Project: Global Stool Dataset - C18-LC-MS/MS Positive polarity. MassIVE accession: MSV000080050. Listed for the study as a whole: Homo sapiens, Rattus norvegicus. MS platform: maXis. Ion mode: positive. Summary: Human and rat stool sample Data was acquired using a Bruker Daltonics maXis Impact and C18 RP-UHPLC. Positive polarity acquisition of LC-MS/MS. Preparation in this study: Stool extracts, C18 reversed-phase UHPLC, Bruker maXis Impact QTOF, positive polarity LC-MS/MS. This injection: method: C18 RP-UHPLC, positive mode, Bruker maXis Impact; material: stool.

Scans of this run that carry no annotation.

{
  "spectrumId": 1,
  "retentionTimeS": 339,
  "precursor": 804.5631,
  "mz_values": [135.1185, 161.1327, 355.2644, 357.2773, 358.2811, 413.2652, 414.2695, 415.2812, 416.2842, 431.2469, 432.2476, 449.2567, 450.2600, 787.5142],
  "intensity_values": [7, 7, 7, 68, 20, 100, 26, 83, 20, 12, 7, 30, 11, 7]
}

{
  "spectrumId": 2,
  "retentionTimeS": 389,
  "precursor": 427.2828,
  "mz_values": [109.1044, 133.1065, 141.0586, 157.0971, 163.0331, 171.1137, 239.1796, 268.2144, 285.0421, 296.2955, 309.9881, 409.3048, 410.3152, 427.2863],
  "intensity_values": [12, 18, 20, 12, 13, 13, 16, 13, 12, 15, 12, 16, 15, 100]
}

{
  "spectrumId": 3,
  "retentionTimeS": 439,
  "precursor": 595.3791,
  "mz_values": [111.0480, 190.0696, 206.9169, 301.1438, 329.2184, 351.0208, 352.9417, 367.2585, 370.8487, 447.1854, 448.8182, 499.2817, 593.2830, 595.3811],
  "intensity_values": [6, 5, 5, 6, 6, 5, 5, 6, 5, 5, 5, 4, 5, 100]
}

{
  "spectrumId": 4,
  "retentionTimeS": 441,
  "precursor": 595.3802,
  "mz_values": [164.9298, 165.0881, 224.8966, 232.0910, 252.1202, 283.0520, 308.9529, 320.1051, 326.9352, 358.8036, 365.1583, 453.3022, 495.3192, 595.3786],
  "intensity_values": [7, 6, 6, 6, 5, 5, 6, 7, 5, 6, 5, 6, 6, 100]
}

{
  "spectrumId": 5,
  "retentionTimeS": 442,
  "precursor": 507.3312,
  "mz_values": [155.0687, 171.0574, 185.0353, 185.1312, 196.8582, 274.8636, 277.2122, 282.8882, 374.6679, 381.9959, 401.2614, 455.9771, 479.8478, 507.3273],
  "intensity_values": [13, 12, 11, 12, 11, 11, 10, 11, 10, 11, 11, 10, 13, 100]
}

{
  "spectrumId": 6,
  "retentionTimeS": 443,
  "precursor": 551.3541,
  "mz_values": [164.9247, 227.1293, 277.9608, 287.1474, 303.0649, 307.9892, 327.2299, 362.6664, 371.1855, 397.8675, 459.0048, 528.2044, 546.9604, 551.3532],
  "intensity_values": [7, 8, 8, 7, 8, 8, 8, 8, 8, 8, 8, 8, 8, 100]
}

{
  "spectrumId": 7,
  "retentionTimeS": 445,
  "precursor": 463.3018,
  "mz_values": [97.0289, 111.0396, 149.0937, 170.0992, 185.0840, 199.0939, 247.1259, 258.1922, 258.8347, 311.9165, 320.9416, 433.2271, 461.1371, 463.2997],
  "intensity_values": [10, 9, 10, 10, 12, 15, 12, 12, 12, 9, 10, 10, 11, 100]
}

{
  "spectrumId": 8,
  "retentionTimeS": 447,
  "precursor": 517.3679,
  "mz_values": [109.1019, 235.1024, 247.1665, 251.0953, 264.1749, 301.1368, 306.1324, 325.3554, 362.8635, 374.7642, 387.8430, 389.9601, 396.9917, 517.3709],
  "intensity_values": [7, 8, 8, 7, 8, 9, 7, 7, 9, 9, 7, 7, 8, 100]
}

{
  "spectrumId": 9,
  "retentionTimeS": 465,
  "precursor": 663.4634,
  "mz_values": [173.0157, 187.1126, 221.1378, 241.1089, 257.0783, 263.9483, 360.8097, 361.8604, 376.8760, 394.0023, 429.0712, 450.8882, 511.0556, 663.4568],
  "intensity_values": [11, 9, 10, 13, 9, 11, 10, 9, 12, 9, 11, 9, 9, 100]
}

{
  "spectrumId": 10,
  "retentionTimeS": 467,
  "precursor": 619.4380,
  "mz_values": [269.9344, 289.9434, 290.9263, 331.9526, 351.9585, 393.9703, 413.9761, 415.9713, 455.9863, 475.9926, 477.9899, 540.0058, 558.0166, 619.4365],
  "intensity_values": [8, 9, 9, 13, 9, 24, 15, 14, 19, 18, 38, 100, 30, 27]
}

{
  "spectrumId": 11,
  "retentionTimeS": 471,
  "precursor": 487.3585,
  "mz_values": [149.0904, 172.0972, 173.0471, 175.0484, 199.0315, 202.9692, 225.0812, 240.9238, 268.8485, 290.8449, 321.2372, 338.2361, 344.2260, 487.3591],
  "intensity_values": [3, 6, 4, 3, 4, 4, 3, 4, 5, 4, 4, 4, 3, 100]
}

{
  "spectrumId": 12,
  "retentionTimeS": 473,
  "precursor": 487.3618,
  "mz_values": [163.1549, 170.0317, 191.0190, 197.9223, 210.9746, 256.8457, 258.8634, 293.1993, 295.8777, 311.9058, 373.2184, 373.2606, 467.8039, 487.3600],
  "intensity_values": [10, 9, 11, 10, 9, 10, 9, 9, 14, 9, 9, 9, 10, 100]
}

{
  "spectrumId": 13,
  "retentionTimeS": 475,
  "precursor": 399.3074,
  "mz_values": [98.9633, 109.0436, 115.9648, 118.9618, 145.1023, 168.9498, 186.8841, 191.0931, 297.2300, 311.2923, 313.9490, 333.1835, 393.9921, 399.3080],
  "intensity_values": [6, 7, 16, 10, 8, 7, 6, 6, 7, 8, 8, 8, 7, 100]
}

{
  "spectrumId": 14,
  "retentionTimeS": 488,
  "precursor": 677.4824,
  "mz_values": [141.0267, 155.1223, 164.9222, 170.0318, 176.0389, 290.1368, 298.8572, 306.9573, 334.8771, 374.7950, 460.7274, 493.9605, 504.1534, 677.4812],
  "intensity_values": [11, 10, 10, 23, 10, 10, 10, 9, 9, 12, 10, 11, 11, 100]
}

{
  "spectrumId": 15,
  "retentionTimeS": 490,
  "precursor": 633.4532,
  "mz_values": [145.0259, 164.9265, 185.1327, 205.0991, 222.8738, 240.0791, 241.0967, 247.8578, 350.4250, 351.2514, 386.9429, 461.7350, 575.0477, 633.4525],
  "intensity_values": [7, 8, 7, 7, 7, 8, 10, 7, 7, 7, 10, 7, 8, 100]
}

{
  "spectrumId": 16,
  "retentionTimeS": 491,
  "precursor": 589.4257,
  "mz_values": [107.0474, 120.9865, 128.9556, 174.1369, 228.0502, 232.9065, 277.0435, 293.1892, 293.2168, 313.0516, 329.9618, 362.2237, 518.8837, 589.4274],
  "intensity_values": [8, 8, 9, 7, 7, 9, 7, 7, 7, 8, 7, 7, 7, 100]
}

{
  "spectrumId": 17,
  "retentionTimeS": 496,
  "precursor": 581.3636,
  "mz_values": [98.9576, 130.0823, 135.1026, 144.0745, 166.0884, 172.0964, 173.0340, 173.0863, 180.1023, 184.8901, 370.8026, 416.0347, 455.2349, 581.3648],
  "intensity_values": [9, 10, 9, 9, 9, 18, 11, 9, 47, 10, 9, 9, 9, 100]
}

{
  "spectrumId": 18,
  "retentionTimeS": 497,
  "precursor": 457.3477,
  "mz_values": [151.0807, 158.9515, 170.0293, 172.0966, 191.9271, 199.0008, 209.9970, 216.0764, 243.2099, 315.1130, 337.1477, 383.1706, 419.0616, 457.3491],
  "intensity_values": [5, 4, 4, 4, 4, 3, 4, 5, 4, 4, 4, 4, 4, 100]
}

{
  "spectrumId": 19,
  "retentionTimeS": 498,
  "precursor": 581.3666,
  "mz_values": [89.0586, 135.0057, 142.9337, 164.9291, 166.9249, 180.1022, 180.8967, 186.1160, 236.9014, 240.2733, 359.2408, 362.8409, 374.8760, 581.3613],
  "intensity_values": [17, 14, 13, 13, 16, 15, 12, 13, 13, 14, 15, 13, 13, 100]
}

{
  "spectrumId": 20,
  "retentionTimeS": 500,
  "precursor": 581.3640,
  "mz_values": [150.9999, 162.9085, 173.0994, 190.1133, 199.0203, 213.0502, 219.1025, 315.0315, 439.1869, 455.2174, 460.2664, 495.3001, 533.3757, 581.3632],
  "intensity_values": [5, 5, 5, 5, 5, 6, 4, 6, 5, 4, 4, 5, 4, 100]
}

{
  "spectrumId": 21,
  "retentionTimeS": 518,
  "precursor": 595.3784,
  "mz_values": [171.0184, 184.8861, 187.0963, 209.0096, 268.1203, 341.2815, 370.2133, 374.8026, 411.2433, 465.3262, 469.7756, 531.1833, 592.3873, 595.3810],
  "intensity_values": [7, 18, 9, 8, 8, 8, 7, 7, 7, 7, 7, 9, 7, 100]
}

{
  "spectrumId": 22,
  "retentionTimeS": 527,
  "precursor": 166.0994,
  "mz_values": [83.0583, 95.0596, 107.0629, 108.9049, 109.0794, 118.0702, 120.0828, 122.0875, 123.9663, 124.0875, 125.0841, 126.0826, 137.0958, 149.1134],
  "intensity_values": [29, 12, 15, 17, 11, 12, 22, 14, 11, 100, 19, 10, 11, 12]
}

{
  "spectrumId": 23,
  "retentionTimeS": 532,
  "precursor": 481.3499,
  "mz_values": [90.9769, 110.0759, 184.8912, 196.9753, 200.0948, 201.0730, 204.0895, 210.0515, 213.0009, 266.1820, 279.1288, 293.1755, 296.8499, 481.3497],
  "intensity_values": [8, 8, 11, 8, 7, 9, 8, 8, 9, 8, 11, 9, 8, 100]
}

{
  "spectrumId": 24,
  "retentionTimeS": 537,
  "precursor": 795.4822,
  "mz_values": [112.9543, 174.0293, 207.1285, 207.1629, 282.8280, 284.8142, 305.1973, 350.0305, 403.7704, 433.3319, 450.9940, 564.4036, 612.1127, 795.4869],
  "intensity_values": [8, 8, 9, 10, 9, 14, 11, 9, 11, 9, 9, 10, 8, 100]
}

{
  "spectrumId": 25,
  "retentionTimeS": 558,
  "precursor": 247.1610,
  "mz_values": [83.0575, 107.0598, 123.0811, 124.0838, 125.0881, 142.0665, 148.0838, 149.0871, 151.0478, 165.1095, 189.1105, 206.1298],
  "intensity_values": [5, 14, 4, 100, 8, 5, 26, 6, 5, 7, 8, 5]
}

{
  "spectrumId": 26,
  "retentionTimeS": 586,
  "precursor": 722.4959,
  "mz_values": [439.2026, 495.2646, 496.2636, 551.3279, 552.3272, 607.3918, 608.3961, 663.4482, 664.4574, 685.4346, 686.4438],
  "intensity_values": [9, 22, 10, 21, 11, 11, 11, 13, 9, 100, 7]
}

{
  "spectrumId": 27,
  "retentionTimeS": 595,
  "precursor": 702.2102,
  "mz_values": [223.0624, 224.0628, 225.0410, 281.0536, 282.0492, 285.0067, 299.0620, 341.0183, 355.0672, 356.0707, 357.0694, 359.0283, 429.0887, 430.0816],
  "intensity_values": [33, 44, 21, 22, 16, 38, 30, 20, 100, 23, 25, 54, 16, 17]
}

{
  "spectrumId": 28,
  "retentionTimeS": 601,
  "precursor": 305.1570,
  "mz_values": [80.0539, 80.9512, 110.0632, 113.0604, 166.9836, 193.1349, 194.8851, 205.1740, 217.8885, 227.0930, 243.2000, 245.0670, 303.1394, 305.1554],
  "intensity_values": [14, 9, 14, 10, 10, 15, 10, 14, 13, 9, 10, 10, 14, 100]
}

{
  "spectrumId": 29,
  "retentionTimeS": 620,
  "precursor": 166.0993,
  "mz_values": [83.0621, 93.0603, 96.0583, 97.0787, 107.0600, 107.0771, 109.0837, 120.0860, 122.0848, 124.0876, 125.0911, 127.0671, 136.0784, 166.0976],
  "intensity_values": [17, 7, 6, 6, 8, 6, 7, 7, 8, 100, 9, 10, 6, 10]
}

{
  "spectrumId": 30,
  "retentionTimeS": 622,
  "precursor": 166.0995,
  "mz_values": [81.0469, 92.0446, 97.0434, 106.0714, 107.0604, 109.0799, 122.0822, 123.0941, 124.0882, 125.0896, 138.1027, 147.0992, 148.0892, 164.1151],
  "intensity_values": [8, 7, 6, 8, 14, 5, 9, 7, 100, 17, 7, 10, 9, 6]
}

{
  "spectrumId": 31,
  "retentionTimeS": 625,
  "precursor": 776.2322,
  "mz_values": [223.0654, 225.0427, 281.0515, 285.0099, 297.0833, 299.0624, 341.0191, 355.0707, 356.0715, 357.0700, 359.0333, 371.1027, 429.0900, 430.0822],
  "intensity_values": [51, 19, 37, 28, 22, 49, 21, 100, 69, 24, 46, 31, 36, 28]
}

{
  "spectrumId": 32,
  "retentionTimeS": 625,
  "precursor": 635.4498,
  "mz_values": [95.0846, 111.0442, 147.0831, 190.9017, 212.1206, 223.0527, 235.1032, 262.9687, 305.2124, 341.2682, 509.3150, 548.1629, 633.9343, 635.4487],
  "intensity_values": [8, 7, 8, 9, 9, 11, 9, 6, 7, 7, 8, 9, 7, 100]
}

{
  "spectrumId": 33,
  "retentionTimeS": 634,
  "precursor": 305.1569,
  "mz_values": [125.0460, 134.0970, 142.0793, 162.0699, 171.0939, 203.1591, 208.0653, 224.1222, 243.1385, 254.9123, 290.1403, 303.1391, 303.3421, 305.1563],
  "intensity_values": [12, 11, 11, 8, 9, 9, 9, 8, 11, 8, 9, 15, 8, 100]
}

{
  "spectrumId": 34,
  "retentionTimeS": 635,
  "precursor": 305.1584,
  "mz_values": [107.0457, 108.0044, 124.0833, 134.1042, 137.1118, 167.1181, 172.9981, 178.1262, 189.0271, 191.0995, 198.1133, 223.1031, 303.1446, 305.1577],
  "intensity_values": [6, 6, 7, 7, 8, 7, 7, 8, 7, 6, 10, 9, 16, 100]
}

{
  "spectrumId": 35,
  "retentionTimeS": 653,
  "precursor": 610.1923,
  "mz_values": [149.0459, 167.0605, 221.0875, 226.0513, 239.0973, 281.0538, 285.0126, 299.0655, 300.0697, 355.0733, 356.0745, 357.0708, 400.9892, 419.0009],
  "intensity_values": [75, 23, 60, 19, 50, 32, 23, 42, 20, 100, 41, 32, 22, 20]
}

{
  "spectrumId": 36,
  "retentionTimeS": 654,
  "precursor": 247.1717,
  "mz_values": [107.0618, 108.0585, 119.0637, 122.1021, 124.0886, 125.0915, 136.0897, 137.1115, 148.0896, 149.0827, 165.1180, 170.0895, 189.1150, 190.1005],
  "intensity_values": [14, 9, 7, 8, 100, 25, 10, 10, 26, 7, 12, 8, 7, 11]
}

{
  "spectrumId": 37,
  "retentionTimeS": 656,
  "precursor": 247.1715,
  "mz_values": [83.0632, 107.0616, 124.0898, 125.0930, 126.0980, 134.0670, 148.0896, 151.1059, 160.0989, 162.0810, 189.1201, 190.1383, 204.1338, 247.1732],
  "intensity_values": [5, 16, 100, 13, 6, 6, 19, 5, 6, 5, 9, 7, 6, 5]
}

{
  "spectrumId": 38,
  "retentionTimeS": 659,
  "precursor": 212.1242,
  "mz_values": [81.0466, 104.0524, 111.0384, 112.0821, 119.0657, 127.0896, 134.0960, 166.1288, 172.0871, 173.0963, 195.0983, 196.0881, 198.0965, 212.1240],
  "intensity_values": [45, 42, 62, 51, 62, 44, 45, 54, 48, 61, 100, 46, 44, 56]
}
